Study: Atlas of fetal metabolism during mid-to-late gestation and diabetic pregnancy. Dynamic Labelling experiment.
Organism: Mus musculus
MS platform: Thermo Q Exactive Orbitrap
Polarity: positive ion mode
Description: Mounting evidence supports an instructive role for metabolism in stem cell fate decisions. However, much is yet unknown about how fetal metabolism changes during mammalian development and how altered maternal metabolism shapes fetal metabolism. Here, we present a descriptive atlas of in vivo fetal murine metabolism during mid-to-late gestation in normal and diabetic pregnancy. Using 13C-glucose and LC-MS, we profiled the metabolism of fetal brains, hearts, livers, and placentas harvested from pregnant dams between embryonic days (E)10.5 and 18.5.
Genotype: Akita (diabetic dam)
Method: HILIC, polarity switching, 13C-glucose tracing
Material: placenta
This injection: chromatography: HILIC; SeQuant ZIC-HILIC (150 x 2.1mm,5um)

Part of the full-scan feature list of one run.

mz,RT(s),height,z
105.074,1547,2.3e3,-
88.077,1551,2.5e3,-
112.108,1554,3.6e4,-
230.247,1554,2.2e4,1
866.725,1554,3.7e3,-
507.977,1554,3.1e3,-
361.032,1554,2.9e3,-
331.001,1554,2.8e3,-
87.044,1554,2.7e3,-
452.320,1554,2.1e3,-
334.864,1557,3.9e3,-
771.782,1557,3.5e3,-
274.273,1557,2.7e3,-
370.184,1557,2.3e3,-
128.949,1561,2.6e4,-
400.836,1561,3.8e3,-
526.429,1561,2.7e3,-
762.763,1564,4.4e3,-
314.178,1564,3.9e3,-
112.108,1568,3.4e4,-
112.125,1568,5.9e3,-
186.912,1568,2.9e3,-
128.932,1568,2.7e3,-
197.117,1568,2.6e3,-
128.082,1568,2.0e3,-
132.065,1571,2.7e3,-
198.185,1571,2.4e3,-
286.273,1571,2.1e3,-
625.784,1575,5.7e3,-
822.738,1575,3.4e3,-
700.764,1575,2.8e3,-
299.257,1575,2.2e3,-
112.130,1575,2.0e3,-
90.092,1578,3.8e4,-
301.140,1578,2.8e3,-
82.945,1578,2.6e3,-
440.828,1578,2.0e3,-
412.319,1581,3.5e3,-
813.771,1581,2.8e3,-
159.157,1581,2.0e3,-
171.101,1585,3.8e3,-
740.781,1585,3.4e3,-
548.863,1585,2.8e3,-
300.201,1585,2.8e3,-
537.163,1585,2.5e3,-
529.922,1585,2.3e3,-
570.456,1585,2.2e3,-
112.129,1585,2.1e3,-
910.719,1588,3.5e3,-
255.231,1588,3.0e3,-
192.138,1588,1.9e3,-
112.108,1591,3.4e4,-
202.216,1591,8.5e3,-
625.800,1591,4.6e3,-
141.138,1591,2.9e3,-
815.745,1591,2.8e3,-
376.857,1591,2.3e3,-
100.076,1595,4.2e4,-
128.963,1595,5.5e3,-
447.345,1595,3.5e3,-
150.112,1595,3.3e3,-
166.086,1595,2.1e3,-
252.996,1598,2.4e3,-
137.071,1601,2.9e3,-
249.184,1601,2.7e3,-
128.969,1601,2.6e3,-
112.108,1605,3.7e4,-
163.115,1605,3.3e3,-
215.164,1605,2.8e3,-
139.086,1605,2.6e3,-
258.242,1605,2.0e3,-
100.076,1608,4.5e4,-
610.766,1608,5.2e3,-
304.299,1608,4.9e3,-
132.101,1608,2.5e3,-
105.074,1608,2.4e3,-
212.084,1611,5.9e3,-
361.032,1611,2.7e3,-
280.161,1611,2.1e3,-
128.143,1615,2.1e3,-
112.095,1621,3.4e3,-
570.455,1621,2.5e3,-
476.304,1621,2.0e3,-
262.143,1625,3.0e3,-
144.080,1625,2.6e3,-
88.022,1625,2.1e3,-
167.143,1625,1.9e3,-
200.200,1625,1.9e3,-
928.657,1628,3.1e3,-
510.397,1628,2.7e3,-
139.086,1628,2.2e3,-
288.143,1628,2.0e3,-
251.199,1631,2.2e3,-
314.304,1631,2.1e3,-
541.397,1635,2.7e3,-
90.055,1635,2.0e3,-
214.179,1638,2.4e3,-
650.758,1638,2.1e3,-
90.092,1642,4.0e4,-
112.108,1642,3.8e4,-
301.140,1642,2.4e3,-
244.190,1642,2.3e3,-
92.058,1642,2.1e3,-
229.199,1642,2.0e3,-
866.726,1645,3.0e3,-
106.989,1648,2.6e3,-
740.780,1648,2.3e3,-
174.185,1652,3.0e3,-
187.107,1655,2.3e3,-
128.082,1658,2.2e3,-
200.200,1658,1.9e3,-
252.996,1662,2.3e3,-
199.096,1662,2.2e3,-
